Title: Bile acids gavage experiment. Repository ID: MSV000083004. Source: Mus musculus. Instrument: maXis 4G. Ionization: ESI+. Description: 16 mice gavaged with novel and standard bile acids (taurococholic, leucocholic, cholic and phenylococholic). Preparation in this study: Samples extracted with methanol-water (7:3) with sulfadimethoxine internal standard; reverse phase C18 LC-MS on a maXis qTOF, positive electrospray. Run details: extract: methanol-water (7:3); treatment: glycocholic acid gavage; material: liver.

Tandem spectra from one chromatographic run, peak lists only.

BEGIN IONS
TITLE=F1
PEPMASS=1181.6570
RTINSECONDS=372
519.320 31
518.324 52
517.307 70
516.304 314
496.327 43
495.325 250
494.321 999
104.112 50
END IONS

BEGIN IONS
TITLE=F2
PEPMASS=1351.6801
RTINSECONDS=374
710.322 117
689.347 352
688.346 999
687.346 114
686.327 481
665.351 240
664.343 751
662.335 100
646.341 203
516.305 126
END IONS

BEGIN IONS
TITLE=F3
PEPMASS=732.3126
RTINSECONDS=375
732.309 76
570.277 74
509.203 76
457.233 64
387.280 101
385.273 333
214.068 231
185.077 87
184.075 999
166.051 134
END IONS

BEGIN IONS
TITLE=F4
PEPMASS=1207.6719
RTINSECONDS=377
543.321 53
542.320 191
522.348 48
521.342 270
520.338 999
184.074 222
END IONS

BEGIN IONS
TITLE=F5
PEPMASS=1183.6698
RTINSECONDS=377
543.330 39
542.322 100
522.346 56
521.340 268
520.338 999
495.323 39
494.322 104
184.075 271
END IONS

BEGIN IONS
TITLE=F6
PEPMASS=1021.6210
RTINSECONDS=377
542.323 106
522.344 50
521.341 246
520.337 999
494.327 98
185.075 40
184.074 596
END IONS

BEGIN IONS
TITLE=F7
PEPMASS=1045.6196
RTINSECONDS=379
568.341 160
566.321 157
545.339 140
544.337 494
542.320 117
522.339 80
521.346 173
520.338 701
185.076 87
184.075 999
END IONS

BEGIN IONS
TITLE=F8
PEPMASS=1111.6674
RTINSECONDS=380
1111.674 272
1109.657 112
590.318 259
569.342 260
568.338 896
566.321 322
545.341 262
544.337 872
542.319 191
184.074 999
END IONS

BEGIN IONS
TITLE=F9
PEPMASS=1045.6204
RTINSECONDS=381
548.271 50
545.337 54
544.334 147
543.320 59
542.317 180
522.344 69
521.340 313
520.336 999
502.292 60
184.074 224
END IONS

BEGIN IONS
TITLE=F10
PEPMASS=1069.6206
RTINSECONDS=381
569.340 258
568.337 720
548.275 131
545.339 232
544.335 682
543.320 279
542.317 999
526.287 140
520.337 222
184.074 654
END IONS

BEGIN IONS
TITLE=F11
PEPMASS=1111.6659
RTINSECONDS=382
1109.651 246
616.338 270
590.317 626
568.334 397
544.337 335
543.321 282
542.318 999
521.343 377
520.335 662
184.072 477
END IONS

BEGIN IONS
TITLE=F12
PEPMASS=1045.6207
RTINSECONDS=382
1042.675 31
1041.676 60
544.334 103
542.317 64
522.342 121
521.339 389
520.335 999
184.074 45
104.111 43
END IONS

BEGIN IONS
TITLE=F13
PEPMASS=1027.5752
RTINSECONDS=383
527.292 190
526.289 999
523.343 237
522.350 539
521.336 925
520.340 715
508.274 194
502.285 557
361.269 250
184.073 357
END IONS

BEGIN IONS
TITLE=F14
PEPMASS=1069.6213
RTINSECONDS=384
1065.686 155
569.341 351
568.337 999
546.342 148
545.342 476
544.337 996
522.344 155
521.340 312
520.337 310
184.074 174
END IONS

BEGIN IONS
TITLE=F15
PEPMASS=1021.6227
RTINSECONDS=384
569.339 40
568.335 44
545.333 96
544.340 212
542.308 31
522.331 30
521.339 260
520.336 999
184.075 183
104.112 122
END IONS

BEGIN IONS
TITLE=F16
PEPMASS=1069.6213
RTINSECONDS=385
569.344 356
568.337 999
546.348 173
545.338 403
544.338 979
526.289 139
522.344 125
521.340 377
520.337 619
184.074 222
END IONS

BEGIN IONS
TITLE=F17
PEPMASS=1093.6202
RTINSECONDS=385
570.344 147
569.343 436
568.337 999
546.342 148
545.343 322
544.336 599
521.340 364
520.340 564
184.073 337
104.111 219
END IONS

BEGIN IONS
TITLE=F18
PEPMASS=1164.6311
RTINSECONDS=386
590.319 91
568.333 105
546.279 196
545.342 364
544.338 999
543.324 109
542.318 305
520.336 110
184.075 81
104.113 73
END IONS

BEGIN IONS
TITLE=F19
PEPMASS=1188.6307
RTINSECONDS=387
570.346 84
570.277 192
569.339 360
568.335 999
568.263 153
566.319 291
544.331 101
520.337 110
184.075 100
104.110 88
END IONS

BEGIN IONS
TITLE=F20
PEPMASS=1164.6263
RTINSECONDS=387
568.338 97
546.280 382
545.340 415
544.337 999
543.323 245
542.322 534
520.337 234
361.275 181
184.076 104
104.110 109
END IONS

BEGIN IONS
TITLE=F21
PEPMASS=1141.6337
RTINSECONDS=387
570.351 66
569.342 102
568.334 172
544.333 31
526.288 54
522.343 48
521.340 295
520.338 999
184.074 118
104.110 79
END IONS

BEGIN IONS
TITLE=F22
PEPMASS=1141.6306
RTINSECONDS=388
570.346 69
569.340 158
568.335 288
521.337 355
520.338 999
519.324 181
518.318 489
497.341 165
496.336 402
184.074 301
END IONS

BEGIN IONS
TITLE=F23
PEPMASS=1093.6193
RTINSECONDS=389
569.342 477
568.335 999
545.341 262
544.337 612
521.333 702
520.340 700
518.320 295
496.336 562
184.074 966
104.111 421
END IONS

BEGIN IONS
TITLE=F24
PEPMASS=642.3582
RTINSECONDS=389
558.319 279
540.304 96
340.290 259
339.287 999
294.072 108
220.036 133
206.103 124
188.093 445
152.073 178
140.074 87
END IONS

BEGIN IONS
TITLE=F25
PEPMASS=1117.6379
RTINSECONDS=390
590.326 82
569.349 106
568.338 213
546.349 68
544.335 149
520.339 173
518.319 87
497.342 351
496.337 999
184.074 600
END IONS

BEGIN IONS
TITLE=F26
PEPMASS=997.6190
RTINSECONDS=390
568.348 83
520.336 146
519.314 107
518.319 175
498.341 108
497.337 518
496.336 629
185.080 88
184.074 999
104.111 214
END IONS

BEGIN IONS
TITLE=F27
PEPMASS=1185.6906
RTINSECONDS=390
642.364 188
569.335 141
568.339 540
566.317 238
546.351 308
545.341 336
544.339 999
542.317 364
518.319 133
184.074 257
END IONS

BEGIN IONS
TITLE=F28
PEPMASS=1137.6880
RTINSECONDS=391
591.330 96
590.319 208
569.348 127
568.335 352
521.337 116
520.337 452
518.318 224
497.343 262
496.337 999
184.075 314
END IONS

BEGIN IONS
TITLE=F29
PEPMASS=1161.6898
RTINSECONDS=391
590.309 117
568.336 84
546.346 82
544.338 239
542.318 192
521.340 388
520.337 999
518.315 235
184.073 227
104.112 134
END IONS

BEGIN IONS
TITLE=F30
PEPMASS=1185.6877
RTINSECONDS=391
642.360 261
569.340 210
568.333 794
566.320 229
547.358 270
546.351 864
545.332 361
544.337 999
542.316 363
184.075 334
END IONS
